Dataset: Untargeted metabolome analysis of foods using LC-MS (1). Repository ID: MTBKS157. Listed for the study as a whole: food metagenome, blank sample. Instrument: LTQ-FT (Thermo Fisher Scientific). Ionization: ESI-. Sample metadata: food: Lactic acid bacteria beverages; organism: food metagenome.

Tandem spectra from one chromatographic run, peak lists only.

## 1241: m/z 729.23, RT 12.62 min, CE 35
mz:668.21 int:999
mz:414.23 int:479
mz:437.56 int:393
mz:711.21 int:349
mz:617.34 int:270

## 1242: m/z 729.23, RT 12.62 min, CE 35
mz:449.48 int:999
mz:474.05 int:678

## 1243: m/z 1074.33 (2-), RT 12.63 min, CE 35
mz:1993.87 int:999

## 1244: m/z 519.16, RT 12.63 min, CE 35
mz:177.06 int:999

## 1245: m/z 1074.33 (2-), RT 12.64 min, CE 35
mz:1965.85 int:999
mz:1959.27 int:65
mz:1889.89 int:63
mz:1976.91 int:62
mz:1973.83 int:61
mz:1997.96 int:61
mz:1966.60 int:52
mz:1989.19 int:44
mz:1955.87 int:41
mz:1975.70 int:34
mz:1999.66 int:30
mz:1685.03 int:27
mz:1938.00 int:26
mz:1978.70 int:25

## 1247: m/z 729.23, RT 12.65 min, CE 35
mz:387.05 int:999
mz:609.53 int:540
mz:369.28 int:336
mz:235.15 int:260
mz:631.48 int:191

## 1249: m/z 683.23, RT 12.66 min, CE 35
mz:341.13 int:999

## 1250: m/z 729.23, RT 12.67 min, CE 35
mz:388.29 int:999
mz:507.53 int:526
mz:619.21 int:306
mz:617.09 int:261
mz:281.15 int:235

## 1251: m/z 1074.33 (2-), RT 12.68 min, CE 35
mz:1982.78 int:999
mz:1953.69 int:127
mz:1914.53 int:58
mz:1988.88 int:47

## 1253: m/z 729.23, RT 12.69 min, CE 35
mz:546.29 int:999
mz:485.44 int:575
mz:567.07 int:504
mz:386.25 int:309
mz:327.25 int:289
mz:631.36 int:240
mz:425.59 int:157
mz:693.68 int:157

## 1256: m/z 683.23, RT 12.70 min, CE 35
mz:341.12 int:999
mz:502.87 int:21

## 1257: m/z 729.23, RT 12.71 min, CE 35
mz:310.99 int:999
mz:387.25 int:821
mz:669.80 int:766
mz:550.21 int:658
mz:455.06 int:566
mz:340.38 int:519
mz:386.22 int:334
mz:613.29 int:273
